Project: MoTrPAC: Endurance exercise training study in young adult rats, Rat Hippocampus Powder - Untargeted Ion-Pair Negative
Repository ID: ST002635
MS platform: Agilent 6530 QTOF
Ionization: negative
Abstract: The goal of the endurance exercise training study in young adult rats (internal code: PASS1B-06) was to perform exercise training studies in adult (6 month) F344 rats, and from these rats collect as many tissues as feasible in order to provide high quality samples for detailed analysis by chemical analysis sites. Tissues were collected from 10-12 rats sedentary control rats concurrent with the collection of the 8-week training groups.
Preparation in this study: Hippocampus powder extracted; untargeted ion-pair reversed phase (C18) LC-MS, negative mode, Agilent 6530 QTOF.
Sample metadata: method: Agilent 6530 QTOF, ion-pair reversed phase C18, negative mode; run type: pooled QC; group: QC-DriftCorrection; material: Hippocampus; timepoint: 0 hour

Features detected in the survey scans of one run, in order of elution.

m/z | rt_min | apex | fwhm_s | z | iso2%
588.087 | 6.84 | 1.2e3 | 15 | - | -
756.103 | 6.84 | 1.1e3 | 10 | - | -
1194.134 | 6.84 | 1.1e3 | 15 | - | -
982.018 | 6.85 | 3.8e3 | 5 | 1 | -
1171.281 | 6.87 | 3.9e3 | 6 | 2 | -
1159.791 | 6.87 | 3.6e3 | 7 | 2 | -
1114.237 | 6.87 | 3.5e3 | 8 | 1 | -
1073.783 | 6.87 | 3.2e3 | 6 | 1 | -
1084.773 | 6.87 | 2.4e3 | 5 | 2 | -
143.047 | 6.87 | 2.1e3 | 9 | - | -
1134.255 | 6.87 | 2.0e3 | 6 | - | -
895.170 | 6.87 | 2.0e3 | 8 | - | -
508.102 | 6.87 | 2.0e3 | 11 | - | -
691.061 | 6.87 | 1.8e3 | 10 | - | -
741.040 | 6.87 | 1.6e3 | 8 | - | -
1093.258 | 6.87 | 1.5e3 | 5 | - | -
739.038 | 6.87 | 1.3e3 | 10 | - | -
735.056 | 6.87 | 1.1e3 | 7 | - | -
1040.201 | 6.89 | 3.9e3 | 7 | 1 | -
498.102 | 6.89 | 3.2e3 | 6 | - | -
1037.196 | 6.89 | 2.8e3 | 10 | 1 | 46
288.067 | 6.89 | 2.5e3 | 7 | - | -
1122.771 | 6.89 | 2.5e3 | 6 | 1 | -
300.049 | 6.89 | 1.9e3 | 20 | - | -
128.035 | 6.89 | 1.8e3 | 6 | - | -
1096.121 | 6.89 | 1.8e3 | 10 | - | -
920.244 | 6.89 | 1.7e3 | 7 | - | -
1189.751 | 6.89 | 1.6e3 | 7 | - | -
1133.209 | 6.89 | 1.2e3 | 7 | - | -
1152.738 | 6.89 | 1.2e3 | 7 | - | -
628.032 | 6.89 | 1.2e3 | 8 | - | -
1098.114 | 6.89 | 1.1e3 | 7 | - | -
738.040 | 6.89 | 1.0e3 | 9 | - | -
749.087 | 6.90 | 4.1e3 | 13 | 1 | -
612.064 | 6.90 | 3.4e3 | 8 | - | -
191.020 | 6.90 | 2.9e3 | 7 | - | -
805.138 | 6.90 | 1.7e3 | 11 | - | -
666.076 | 6.90 | 1.5e3 | 7 | - | -
937.204 | 6.90 | 1.4e3 | 8 | - | -
1140.765 | 6.90 | 1.3e3 | 4 | 2 | -
1110.137 | 6.90 | 1.3e3 | 7 | - | -
1086.273 | 6.90 | 1.2e3 | 5 | - | -
1098.180 | 6.92 | 3.1e3 | 9 | - | -
1188.193 | 6.92 | 1.9e3 | 7 | 1 | -
963.110 | 6.92 | 1.7e3 | 12 | - | -
254.078 | 6.92 | 1.6e3 | 8 | - | -
1114.148 | 6.92 | 1.6e3 | 9 | 1 | -
1054.218 | 6.92 | 1.2e3 | 5 | - | -
495.082 | 6.92 | 1.1e3 | 5 | - | -
853.076 | 6.92 | 1.0e3 | 11 | - | -
747.135 | 6.94 | 4.0e3 | 8 | 1 | -
552.043 | 6.94 | 3.7e3 | 9 | 1 | -
1070.181 | 6.94 | 2.3e3 | 8 | 1 | -
617.179 | 6.94 | 2.0e3 | 5 | - | -
875.090 | 6.94 | 1.8e3 | 4 | - | -
611.145 | 6.94 | 1.7e3 | 13 | - | -
316.097 | 6.94 | 1.6e3 | 10 | - | -
1091.069 | 6.94 | 1.4e3 | 8 | - | -
806.055 | 6.94 | 1.4e3 | 8 | - | -
1075.114 | 6.94 | 1.4e3 | 6 | - | -
516.045 | 6.94 | 1.3e3 | 7 | - | -
861.074 | 6.94 | 1.3e3 | 8 | - | -
621.149 | 6.94 | 1.1e3 | 5 | - | -
993.104 | 6.94 | 9.7e2 | 4 | - | -
897.075 | 6.95 | 4.2e3 | 7 | 1 | 26
941.129 | 6.95 | 4.0e3 | 8 | 1 | -
456.018 | 6.95 | 3.6e3 | 12 | - | -
1092.168 | 6.95 | 3.3e3 | 8 | 1 | -
634.046 | 6.95 | 2.7e3 | 10 | - | -
629.113 | 6.95 | 2.6e3 | 11 | - | -
178.884 | 6.95 | 2.5e3 | 16 | - | -
680.000 | 6.95 | 2.4e3 | 9 | - | -
746.038 | 6.95 | 2.4e3 | 9 | - | -
448.111 | 6.95 | 2.1e3 | 9 | - | -
803.054 | 6.95 | 2.0e3 | 6 | - | -
1009.070 | 6.95 | 1.7e3 | 8 | - | -
473.990 | 6.95 | 1.6e3 | 10 | - | -
1190.155 | 6.95 | 1.5e3 | 5 | - | -
1193.161 | 6.95 | 1.2e3 | 12 | - | -
477.075 | 6.95 | 1.2e3 | 12 | - | -
607.962 | 6.95 | 1.2e3 | 9 | - | -
1053.120 | 6.95 | 1.2e3 | 5 | - | -
915.044 | 6.95 | 1.1e3 | 8 | - | -
484.912 | 6.95 | 1.1e3 | 6 | - | -
755.100 | 6.97 | 3.7e3 | 14 | - | -
903.092 | 6.97 | 3.4e3 | 9 | 1 | -
785.083 | 6.97 | 3.2e3 | 9 | 1 | -
210.911 | 6.97 | 2.9e3 | 19 | - | -
730.111 | 6.97 | 2.5e3 | 14 | - | -
753.180 | 6.97 | 2.4e3 | 8 | - | -
701.985 | 6.97 | 2.3e3 | 9 | - | -
498.057 | 6.97 | 2.1e3 | 13 | - | -
957.096 | 6.97 | 2.1e3 | 9 | 1 | -
819.993 | 6.97 | 2.0e3 | 5 | - | -
813.974 | 6.97 | 1.9e3 | 9 | - | -
1031.053 | 6.97 | 1.9e3 | 7 | - | -
979.082 | 6.97 | 1.8e3 | 9 | - | -
880.012 | 6.97 | 1.7e3 | 8 | - | -
356.953 | 6.97 | 1.5e3 | 7 | - | -
889.076 | 6.97 | 1.4e3 | 11 | - | -
1129.030 | 6.97 | 1.3e3 | 8 | - | -
1032.990 | 6.97 | 1.3e3 | 8 | - | -
1135.041 | 6.97 | 1.3e3 | 6 | - | -
360.086 | 6.97 | 1.2e3 | 8 | - | -
650.017 | 6.97 | 1.1e3 | 7 | - | -
1135.117 | 6.97 | 1.1e3 | 8 | 1 | -
1015.085 | 6.99 | 3.2e3 | 8 | - | -
672.003 | 6.99 | 2.3e3 | 10 | - | -
244.960 | 6.99 | 2.0e3 | 10 | - | -
222.978 | 6.99 | 1.9e3 | 6 | - | -
1037.067 | 6.99 | 1.6e3 | 8 | - | -
887.141 | 6.99 | 1.5e3 | 6 | - | -
995.048 | 6.99 | 1.4e3 | 8 | - | -
732.022 | 6.99 | 1.3e3 | 12 | - | -
805.048 | 6.99 | 1.2e3 | 7 | - | -
807.061 | 6.99 | 1.1e3 | 12 | - | -
798.012 | 6.99 | 1.0e3 | 5 | - | -
618.886 | 6.99 | 1.0e3 | 6 | - | -
446.097 | 7.00 | 4.1e3 | 8 | - | -
568.010 | 7.00 | 3.6e3 | 11 | - | -
110.985 | 7.00 | 3.6e3 | 15 | - | -
1001.068 | 7.00 | 2.7e3 | 7 | - | -
589.992 | 7.00 | 2.7e3 | 9 | - | -
560.010 | 7.00 | 2.0e3 | 13 | - | -
791.098 | 7.00 | 1.9e3 | 10 | - | -
865.160 | 7.00 | 1.9e3 | 7 | - | -
919.059 | 7.00 | 1.8e3 | 7 | 1 | -
719.957 | 7.00 | 1.7e3 | 7 | - | -
805.981 | 7.00 | 1.7e3 | 12 | - | -
341.004 | 7.00 | 1.7e3 | 14 | - | -
937.029 | 7.00 | 1.5e3 | 9 | - | -
1113.067 | 7.00 | 1.4e3 | 7 | - | -
723.964 | 7.00 | 1.4e3 | 10 | - | -
1143.048 | 7.00 | 1.4e3 | 7 | - | -
656.051 | 7.00 | 1.3e3 | 6 | - | -
477.999 | 7.00 | 1.2e3 | 5 | - | -
1127.083 | 7.00 | 1.2e3 | 6 | - | -
873.995 | 7.00 | 1.1e3 | 9 | - | -
835.963 | 7.00 | 1.1e3 | 6 | - | -
135.031 | 7.00 | 1.1e3 | 23 | - | -
693.984 | 7.00 | 1.1e3 | 9 | - | -
550.949 | 7.00 | 1.0e3 | 10 | - | -
941.035 | 7.00 | 9.9e2 | 8 | - | -
558.077 | 7.02 | 4.3e3 | 6 | - | -
708.003 | 7.02 | 2.1e3 | 9 | - | -
1149.067 | 7.02 | 1.6e3 | 7 | - | -
692.052 | 7.02 | 1.6e3 | 9 | - | -
490.930 | 7.02 | 1.5e3 | 9 | - | -
938.027 | 7.02 | 1.5e3 | 7 | - | -
933.935 | 7.02 | 1.4e3 | 9 | - | -
378.935 | 7.02 | 1.4e3 | 12 | - | -
917.979 | 7.02 | 1.4e3 | 7 | - | -
1017.037 | 7.02 | 1.3e3 | 9 | - | -
947.951 | 7.02 | 1.1e3 | 6 | - | -
640.866 | 7.02 | 1.1e3 | 6 | - | -
512.914 | 7.02 | 1.0e3 | 6 | - | -
410.062 | 7.02 | 1.0e3 | 6 | - | -
474.976 | 7.04 | 2.0e3 | 11 | - | -
596.009 | 7.04 | 1.6e3 | 7 | - | -
939.957 | 7.04 | 1.3e3 | 7 | - | -
550.113 | 7.05 | 3.3e3 | 5 | - | -
572.095 | 7.05 | 1.1e3 | 5 | - | -
350.041 | 7.05 | 1.0e3 | 17 | - | -
474.980 | 7.09 | 1.6e3 | 12 | - | -
496.963 | 7.09 | 1.2e3 | 7 | - | -
372.957 | 7.09 | 1.1e3 | 8 | - | -
1062.016 | 7.10 | 2.1e3 | 5 | - | -
672.259 | 7.10 | 1.9e3 | 7 | 1 | -
362.987 | 7.10 | 1.7e3 | 9 | - | -
1037.930 | 7.12 | 4.2e3 | 5 | 1 | -
991.166 | 7.12 | 2.4e3 | 4 | - | -
96.970 | 7.12 | 1.8e3 | 26 | - | -
1028.026 | 7.12 | 1.2e3 | 8 | - | -
1064.023 | 7.12 | 1.1e3 | 6 | - | -
1108.113 | 7.12 | 1.0e3 | 4 | - | -
1048.071 | 7.12 | 1.0e3 | 7 | - | -
914.103 | 7.14 | 2.9e3 | 5 | 1 | -
916.034 | 7.14 | 1.9e3 | 11 | - | -
930.059 | 7.14 | 1.9e3 | 7 | - | -
171.007 | 7.14 | 1.8e3 | 8 | - | -
908.072 | 7.14 | 1.8e3 | 6 | - | -
812.043 | 7.14 | 1.6e3 | 8 | 1 | -
270.933 | 7.14 | 1.4e3 | 9 | - | -
985.140 | 7.14 | 1.3e3 | 6 | - | -
347.103 | 7.14 | 1.0e3 | 4 | - | -
229.012 | 7.15 | 4.6e3 | 9 | - | -
328.937 | 7.15 | 2.7e3 | 8 | - | -
894.050 | 7.15 | 2.2e3 | 8 | 1 | -
1086.135 | 7.15 | 1.6e3 | 9 | 1 | -
864.125 | 7.15 | 1.4e3 | 9 | - | -
459.032 | 7.15 | 1.2e3 | 12 | - | -
1138.625 | 7.15 | 1.1e3 | 7 | 2 | -
902.092 | 7.15 | 1.1e3 | 13 | - | -
1017.970 | 7.15 | 1.0e3 | 16 | - | -
906.136 | 7.17 | 4.8e3 | 8 | 1 | -
698.079 | 7.17 | 4.2e3 | 10 | 1 | 43
468.130 | 7.17 | 2.7e3 | 8 | 1 | -
982.152 | 7.17 | 2.7e3 | 7 | 1 | -
652.048 | 7.17 | 2.2e3 | 6 | - | -
832.099 | 7.17 | 1.7e3 | 6 | - | -
